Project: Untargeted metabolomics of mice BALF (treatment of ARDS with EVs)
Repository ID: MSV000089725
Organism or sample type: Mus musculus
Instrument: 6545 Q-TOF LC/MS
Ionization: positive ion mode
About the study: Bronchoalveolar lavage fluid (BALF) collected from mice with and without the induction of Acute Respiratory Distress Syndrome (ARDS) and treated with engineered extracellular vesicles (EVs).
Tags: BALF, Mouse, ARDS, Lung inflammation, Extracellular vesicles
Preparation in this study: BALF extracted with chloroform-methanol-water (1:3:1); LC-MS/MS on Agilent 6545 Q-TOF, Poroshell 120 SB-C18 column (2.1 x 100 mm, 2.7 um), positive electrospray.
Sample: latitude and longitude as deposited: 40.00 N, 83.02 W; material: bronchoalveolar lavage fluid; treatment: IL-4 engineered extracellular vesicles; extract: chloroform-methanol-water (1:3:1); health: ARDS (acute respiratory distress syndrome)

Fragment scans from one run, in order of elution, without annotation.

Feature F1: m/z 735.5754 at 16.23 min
ions = [(184.0743,100),(185.0778,11),(735.5773,10)]

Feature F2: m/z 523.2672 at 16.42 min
ions = [(523.2676,100),(327.2002,3),(491.2824,3),(491.1776,2),(322.1796,2),(265.1682,2),(291.1970,2),(446.2456,2),(235.0069,1),(221.1370,1)]

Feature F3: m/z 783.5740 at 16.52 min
ions = [(184.0746,100),(783.5739,22),(86.0977,12),(185.0771,8),(724.4966,7),(146.9811,7),(600.5051,7)]

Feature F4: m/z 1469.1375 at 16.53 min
ions = [(1469.1357,100),(184.0734,65),(734.5734,50),(735.5739,43),(86.0952,10),(736.5789,7),(733.5463,6),(1318.1935,5),(194.9988,4),(185.0785,4)]

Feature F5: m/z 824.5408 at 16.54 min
ions = [(756.5518,100),(697.4808,37),(573.4835,10),(71.0755,9),(89.0619,8),(504.3458,8),(285.0682,7),(757.5560,7),(756.8652,7),(725.3674,6)]

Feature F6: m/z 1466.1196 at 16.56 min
ions = [(1466.1155,100),(184.0745,95),(732.5574,40),(734.5690,33),(733.5621,10),(706.5364,5),(735.5734,4),(86.0976,3),(185.0754,3),(198.0899,3)]

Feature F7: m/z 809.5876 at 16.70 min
ions = [(809.5843,100),(184.0769,4),(400.7766,3),(793.4991,3),(793.6370,2),(666.4686,1),(777.5146,1),(449.8030,1),(804.5394,1),(773.5096,1)]

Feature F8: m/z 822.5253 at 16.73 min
ions = [(754.5401,100),(695.4628,29),(146.9821,25),(755.5400,17),(184.0725,13),(86.0947,12),(639.3046,7),(822.5371,5),(71.0848,5),(358.1808,5)]

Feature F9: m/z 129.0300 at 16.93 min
ions = [(129.0299,100),(97.0039,22),(100.9306,12),(55.0513,3),(109.0206,3),(83.0067,2),(79.0129,2)]

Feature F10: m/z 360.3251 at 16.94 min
ions = [(360.3297,100),(325.1476,40),(87.0413,21),(110.1054,17),(107.0859,15),(214.9118,14),(202.0885,13),(278.8870,13),(304.8398,13),(343.1866,8)]

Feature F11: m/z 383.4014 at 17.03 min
ions = [(191.1432,100),(334.0516,92),(75.0457,49),(192.1464,48),(206.1267,48),(205.1199,44),(259.0607,30),(351.2020,30),(287.1326,26),(300.8896,24)]

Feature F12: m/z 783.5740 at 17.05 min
ions = [(184.0743,100),(783.5726,16),(185.0771,15),(724.5010,9),(146.9811,7),(600.5053,5)]

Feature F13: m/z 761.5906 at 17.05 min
ions = [(184.0740,100),(761.5892,12),(185.0777,12)]

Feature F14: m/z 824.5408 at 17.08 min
ions = [(756.5515,100),(757.5518,21),(697.4805,20),(146.9816,19),(184.0738,17),(573.4829,9),(86.0952,9),(341.2661,6),(698.4803,6),(511.1591,6)]

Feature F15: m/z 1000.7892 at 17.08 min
ions = [(663.4540,100),(607.3937,72),(551.3289,24),(608.3930,7),(859.4127,6),(664.4650,6),(495.2702,6),(383.1404,6),(697.4885,4),(125.0220,4)]

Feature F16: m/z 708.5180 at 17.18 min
ions = [(184.0727,100),(663.4535,45),(607.3923,39),(186.0781,34),(185.0775,18),(551.3337,17),(80.0549,12),(664.4529,11),(638.8306,9),(495.2638,9)]

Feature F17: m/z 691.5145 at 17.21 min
ions = [(691.5143,100),(184.0737,18),(525.4216,7),(639.3022,6),(158.1536,4),(60.0787,3),(117.0929,3),(133.0662,3),(550.4954,3),(73.0449,3)]

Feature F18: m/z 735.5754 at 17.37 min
ions = [(184.0738,100),(185.0763,14),(735.5745,11)]

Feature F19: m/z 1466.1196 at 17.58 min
ions = [(1466.1194,100),(184.0741,59),(734.5708,35),(732.5575,34),(733.5632,5),(478.3268,4),(760.5825,4),(124.9998,3),(706.5407,3),(746.5627,2)]

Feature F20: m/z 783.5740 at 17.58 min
ions = [(184.0739,100),(783.5701,39),(600.5070,13),(185.0769,12),(724.4933,9),(578.5235,5),(86.0976,4),(235.1567,4),(146.9837,4),(117.0926,4)]

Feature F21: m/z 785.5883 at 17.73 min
ions = [(785.5886,100),(184.0729,6),(762.0149,3),(726.5242,2),(770.1518,2),(755.5224,1),(763.7674,1),(756.7889,1),(783.9735,1),(449.2377,1)]

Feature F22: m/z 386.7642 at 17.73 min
ions = [(295.1956,100),(296.1986,22),(86.0959,17),(293.1799,9),(323.2253,9),(294.1830,6),(69.0681,5),(163.0186,5),(71.0837,4)]

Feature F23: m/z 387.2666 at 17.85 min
ions = [(295.1958,100),(86.0971,15),(296.1997,13),(71.0848,4),(162.9472,3),(163.0152,3)]

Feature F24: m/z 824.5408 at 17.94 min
ions = [(824.5399,100),(644.4561,6),(242.1733,5),(756.5468,4),(769.5753,4),(792.5240,3),(659.8695,2),(644.5710,1),(648.5917,1),(478.3313,1)]

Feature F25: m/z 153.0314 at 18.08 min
ions = [(153.0307,100),(120.9778,30),(121.0021,13),(88.9784,9),(90.9937,9),(58.9608,8),(88.9515,7),(135.0220,5),(121.0444,3),(93.0123,3)]

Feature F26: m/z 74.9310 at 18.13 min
ions = [(74.9311,100),(65.9791,7),(56.9655,4)]

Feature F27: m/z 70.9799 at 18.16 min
ions = [(70.9806,100),(56.5058,9),(58.0167,5),(56.9642,1)]

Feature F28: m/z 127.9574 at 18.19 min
ions = [(79.0119,100),(96.9361,94),(67.9319,60),(87.9433,49),(81.9518,42),(85.9747,37),(55.9449,36),(99.9367,32),(77.9988,30),(89.0173,26)]

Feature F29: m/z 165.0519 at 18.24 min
ions = [(103.0145,100),(100.9327,99),(117.0303,83),(88.9686,81),(133.0240,76),(132.9020,67),(87.0191,43),(56.9418,36),(84.9587,34),(86.9534,32)]

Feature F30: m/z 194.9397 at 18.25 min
ions = [(177.0311,100),(84.9589,92),(169.9376,89),(130.9669,79),(177.9528,70),(162.9507,58),(162.9830,49),(148.9560,37),(176.9496,37),(162.9173,18)]

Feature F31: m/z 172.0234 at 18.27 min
ions = [(172.0246,100),(120.9875,12),(141.9909,9),(143.9259,8),(140.9256,8),(125.9716,6),(142.9693,6),(127.9734,5),(123.9671,5),(139.9846,4)]

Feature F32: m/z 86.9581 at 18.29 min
ions = [(86.9579,100),(54.9454,61),(70.9399,34),(53.9383,32),(57.0716,32),(84.9601,14),(69.9833,12),(70.9543,6)]

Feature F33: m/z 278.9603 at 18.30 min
ions = [(278.9590,100),(246.9441,24),(214.9169,19),(246.9096,17),(214.9401,13),(228.8916,11),(260.9991,10),(247.0040,10),(228.9089,8),(247.0439,8)]

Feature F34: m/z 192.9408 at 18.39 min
ions = [(84.9604,100),(131.0089,46),(114.9753,29),(56.9658,26),(174.9707,25),(161.0207,24),(192.9442,23),(145.0296,22),(172.9338,17),(82.9479,16)]

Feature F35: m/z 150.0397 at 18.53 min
ions = [(117.9717,100),(150.0390,54),(119.9875,46),(117.9875,40),(102.9500,30),(87.9597,28),(116.9865,28),(104.9634,22),(132.0305,14),(84.9604,9)]

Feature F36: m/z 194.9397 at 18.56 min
ions = [(194.9368,100),(148.9598,18),(162.9464,16),(84.9618,15),(177.0325,15),(176.9530,13),(130.9653,12),(163.0238,11),(139.9309,11),(176.9877,8)]

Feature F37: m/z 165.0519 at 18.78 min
ions = [(88.9683,100),(103.0145,86),(100.9337,67),(86.9541,66),(117.0309,66),(56.9413,62),(146.9611,58),(147.0437,39),(84.9609,35),(100.9529,32)]

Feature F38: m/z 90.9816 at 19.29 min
ions = [(90.9784,100),(67.9750,43),(58.9694,22),(81.9712,21),(75.9763,12),(84.9589,9),(80.9637,7),(60.9876,4),(63.0264,4),(59.0086,4)]

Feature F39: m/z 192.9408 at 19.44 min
ions = [(192.9403,100),(160.9547,12),(175.0050,9),(146.9742,9),(173.9297,9),(160.9829,8),(165.9316,7),(84.9596,6),(174.9749,6),(128.9613,6)]

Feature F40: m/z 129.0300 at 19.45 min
ions = [(97.0041,100),(56.9423,90),(68.9824,38),(100.9326,33),(79.0139,25),(85.0115,20),(84.9609,17),(110.9581,15),(86.9502,13),(64.9998,11)]

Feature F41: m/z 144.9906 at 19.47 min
ions = [(84.9600,100),(101.0083,9),(57.0698,4),(98.9935,4),(88.9546,3)]

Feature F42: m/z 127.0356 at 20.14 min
ions = [(127.0352,100),(95.0078,32),(109.0254,28),(118.9371,9),(108.9893,6),(67.0524,4),(110.9487,4),(98.9367,4),(84.9592,3),(74.9315,3)]

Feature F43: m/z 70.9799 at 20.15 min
ions = [(70.9808,100),(53.0386,3)]

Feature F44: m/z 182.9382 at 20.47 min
ions = [(136.9326,100),(182.9406,91),(164.9699,45),(164.9466,22),(136.9812,19),(165.0503,17),(132.8910,17),(86.9642,16),(173.9790,14),(56.9633,13)]

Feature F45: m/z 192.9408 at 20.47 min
ions = [(192.9408,100),(174.9721,33),(155.9230,16),(146.9384,10),(174.9448,10),(72.9350,9),(84.9603,8),(183.9249,6),(95.8720,2)]

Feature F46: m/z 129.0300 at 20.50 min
ions = [(56.9418,100),(97.0048,50),(84.9587,41),(68.9813,33),(79.0141,18),(85.0243,14),(100.9319,14),(96.9366,10),(75.0013,10),(109.0226,9)]

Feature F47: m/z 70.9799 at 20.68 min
ions = [(70.9803,100),(56.9642,34)]

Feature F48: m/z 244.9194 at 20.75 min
ions = [(185.0390,100),(226.9279,97),(212.9910,93),(226.9067,89),(221.9229,76),(180.9369,58),(208.8575,22),(198.9446,18),(185.0637,17),(80.0296,15)]

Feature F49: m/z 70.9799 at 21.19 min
ions = [(70.9805,100),(70.2653,15),(71.0505,12),(71.0251,3)]

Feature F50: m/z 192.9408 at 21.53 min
ions = [(192.9410,100),(146.9390,16),(84.9595,15),(174.9711,15),(146.9735,13),(174.9518,10),(175.0236,8),(176.9138,7),(58.9599,7),(160.9626,6)]

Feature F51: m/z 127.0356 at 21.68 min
ions = [(127.0356,100),(109.0266,33),(95.0083,27),(98.9368,10),(108.9874,9),(117.9454,9),(117.9728,7),(110.9468,4),(94.9741,4),(119.9474,3)]

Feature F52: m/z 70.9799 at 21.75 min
ions = [(71.0490,100),(70.9805,26),(71.0881,1)]

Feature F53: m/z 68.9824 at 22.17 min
ions = [(50.9666,100),(59.4706,80)]

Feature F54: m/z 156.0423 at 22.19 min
ions = [(156.0426,100),(84.9568,11),(63.0256,10),(124.9680,9),(136.9822,7),(137.9816,6),(137.9040,5),(138.9627,5),(96.9928,4),(124.0039,2)]

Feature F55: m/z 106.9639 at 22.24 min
ions = [(88.9535,100),(59.0066,69),(75.0021,59),(89.0182,52),(70.9791,32),(77.0180,17),(56.9635,17),(60.9843,15),(97.9566,15),(88.9813,15)]

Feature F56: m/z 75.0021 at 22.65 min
ions = [(75.0018,100),(56.9641,43),(65.9757,24),(66.1558,3)]

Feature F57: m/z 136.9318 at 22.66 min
ions = [(136.9320,100),(134.9376,22),(118.9234,11),(119.0115,5),(101.0070,2),(118.9841,1)]

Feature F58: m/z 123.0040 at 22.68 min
ions = [(90.9027,100),(92.9916,59),(75.0025,54),(77.0041,42),(60.9850,38),(62.9810,37),(86.9554,32),(90.9783,28),(104.9578,26),(105.0014,17)]

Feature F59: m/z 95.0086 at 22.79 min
ions = [(95.0081,100),(76.9632,19),(76.9955,10),(92.9922,8),(76.9264,5),(64.9963,4)]

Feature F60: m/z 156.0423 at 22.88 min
ions = [(156.0408,100),(84.9577,96),(78.9865,80),(107.9518,65),(128.9347,57),(72.9351,54),(119.9654,52),(120.9373,52),(138.9670,50),(96.9668,47)]

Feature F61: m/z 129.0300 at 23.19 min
ions = [(56.9424,100),(84.9599,78),(83.0087,50),(68.9825,32),(97.0041,25),(85.0239,21),(100.9304,12),(96.9597,10),(124.9371,9),(88.9509,8)]

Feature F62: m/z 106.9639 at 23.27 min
ions = [(88.9535,100),(75.0015,67),(59.0077,34),(60.9857,30),(77.0169,19),(89.0173,15),(70.9814,14),(78.9831,11),(97.9575,9),(89.0409,8)]

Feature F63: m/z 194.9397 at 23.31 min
ions = [(176.9678,100),(166.9386,47),(177.0122,30),(140.9566,27),(130.9669,26),(129.0528,20),(148.9554,20),(64.9772,18),(173.9283,17),(84.9604,17)]

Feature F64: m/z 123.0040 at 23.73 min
ions = [(123.0039,100),(95.0076,36),(86.9605,12),(104.9704,10),(84.9601,9),(92.9922,7),(75.0028,5)]

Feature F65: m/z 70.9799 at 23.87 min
ions = [(70.9801,100),(56.9627,5),(60.9784,4)]

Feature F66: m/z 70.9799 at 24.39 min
ions = [(70.9810,100),(61.0250,21),(53.0386,20),(56.9636,18)]

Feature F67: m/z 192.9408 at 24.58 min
ions = [(192.9417,100),(146.9779,26),(118.9431,19),(160.9810,12),(174.9794,10),(174.9949,8),(146.9350,5),(128.9658,5),(146.9578,5),(156.9763,4)]

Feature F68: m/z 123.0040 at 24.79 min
ions = [(123.0029,100),(95.0091,61),(102.9693,7),(94.9539,5),(104.9657,4)]

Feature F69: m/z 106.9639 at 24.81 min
ions = [(75.0025,100),(60.9866,72),(88.9529,69),(59.0071,62),(89.0177,39),(70.9800,25),(77.0185,22),(74.9298,14),(78.9952,11),(85.0143,10)]

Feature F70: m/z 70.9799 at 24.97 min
ions = [(71.0493,100),(70.9805,19),(71.0870,4),(71.0240,1)]
